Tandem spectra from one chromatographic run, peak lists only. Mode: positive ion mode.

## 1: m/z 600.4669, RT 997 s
121.0998 13
135.1154 13
149.1326 15
159.1045 18
159.1130 15
161.1301 17
163.1465 17
175.1485 20
177.1621 20
189.1633 13
191.1787 21
203.1790 37
205.1918 14
217.1942 14
243.1164 14
365.3173 27
383.3282 100
407.3609 18
409.3822 14
423.3690 15
423.3852 13
565.4444 19

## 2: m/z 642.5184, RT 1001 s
109.1008 26
135.1161 21
137.1318 17
149.1317 23
161.1313 15
163.1474 24
177.1621 16
189.1619 28
203.1787 33
217.1947 24
243.2101 20
261.2190 66
313.2725 100
314.2721 21
335.2568 86
407.3635 47
408.3682 24
409.3802 20
425.3748 64
426.3809 21
573.4872 42
591.4943 22

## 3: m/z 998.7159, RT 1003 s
81.0695 64
85.0644 55
93.0701 100
95.0484 75
107.0834 56
109.1008 78
113.0581 50
119.0843 62
121.1001 51
131.0833 49
137.0941 50
145.1024 46
147.0794 53
155.1059 47
159.1149 57
177.1226 57
241.1474 84
257.1862 50
273.1825 58
313.2721 78
479.3696 81
493.3812 90

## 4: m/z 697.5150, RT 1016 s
95.0491 49
95.0828 61
117.0900 52
123.1167 56
161.1311 51
205.1989 52
217.1915 50
223.1273 100
227.1220 41
237.1450 41
273.1331 46
325.2723 42
325.2860 58
335.2020 38
407.3575 55
408.3624 51
409.3779 46
423.3510 44
441.3873 49
442.3662 68
645.4904 38
679.5359 52

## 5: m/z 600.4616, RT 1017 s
81.0328 7
95.0848 4
113.0617 4
119.0827 5
123.1168 5
135.1198 5
147.1156 4
149.1309 5
159.0993 6
159.1136 5
161.1316 12
163.1484 7
175.1473 5
179.1417 4
189.1631 5
191.1799 17
203.1777 9
205.1950 7
217.1924 7
365.3181 17
383.3288 100
384.3308 13

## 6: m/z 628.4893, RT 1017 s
109.1014 22
137.1322 15
149.0598 17
149.1322 17
163.1477 19
185.0785 26
191.1766 17
203.1801 15
217.1939 20
239.0531 96
259.2408 15
295.1155 35
313.1283 23
351.1762 15
393.3473 32
407.3657 17
409.3790 100
410.3820 20
411.3586 18
423.3536 14
425.2486 26
481.3197 14

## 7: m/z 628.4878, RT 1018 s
95.0842 13
123.1169 14
137.1321 16
149.0580 12
149.1302 13
167.0707 14
177.0550 16
177.1600 14
185.0794 18
191.1791 15
203.1793 12
239.0520 100
257.0638 12
295.1140 38
313.1233 22
369.1901 15
393.3463 26
409.3809 86
411.3613 26
423.3637 14
425.2448 25
481.3130 13

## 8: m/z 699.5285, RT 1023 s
93.0698 12
95.0875 7
99.0448 7
107.0846 12
109.0995 6
133.1008 21
135.0787 69
137.0996 8
149.0953 15
159.1143 6
163.1459 6
173.1309 21
175.1494 5
187.1379 5
191.1421 33
203.1761 8
225.1477 100
423.3568 10
439.3558 24
440.3523 8
441.3709 15
699.5380 5

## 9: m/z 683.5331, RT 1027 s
109.0985 9
121.0990 9
133.1026 10
147.1145 8
153.0924 15
163.1503 11
173.1311 7
191.1428 28
203.1793 7
209.1564 22
238.1098 9
241.1892 8
266.1032 47
284.1139 18
294.0926 15
312.1056 100
407.3686 14
409.3824 14
423.3487 11
424.2321 32
441.3631 11
467.3580 14

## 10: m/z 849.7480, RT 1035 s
95.0854 5
109.1008 5
135.1156 3
149.1312 4
163.1478 3
177.1628 27
189.1626 11
191.1779 10
195.1732 11
203.1785 13
205.1927 4
217.1932 7
219.2102 4
231.2089 5
245.2236 3
257.2242 4
283.2396 4
299.2705 5
407.3657 58
408.3687 11
425.3755 100
426.3785 20

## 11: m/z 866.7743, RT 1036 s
177.1631 13
189.1644 5
191.1771 4
195.1732 9
203.1769 6
217.1917 4
245.2263 2
407.3655 37
408.3705 5
425.3759 100
426.3795 14
442.4009 16

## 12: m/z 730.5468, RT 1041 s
88.0745 10
175.0791 3
175.1257 3
177.1621 4
191.1759 4
193.0842 4
221.0809 6
233.1848 4
239.0895 100
240.0917 5
257.0994 26
258.1018 3
299.1074 26
300.1119 5
341.1207 3
369.2287 8
397.1967 3
411.2350 5
429.2481 7
441.3726 10
541.3754 11
542.3655 3

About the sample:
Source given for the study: eudicotyledons
Instrument: Maxis II q-TOF
Preparation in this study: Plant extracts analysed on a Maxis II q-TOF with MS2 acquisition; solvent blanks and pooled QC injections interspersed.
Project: Various plant parts
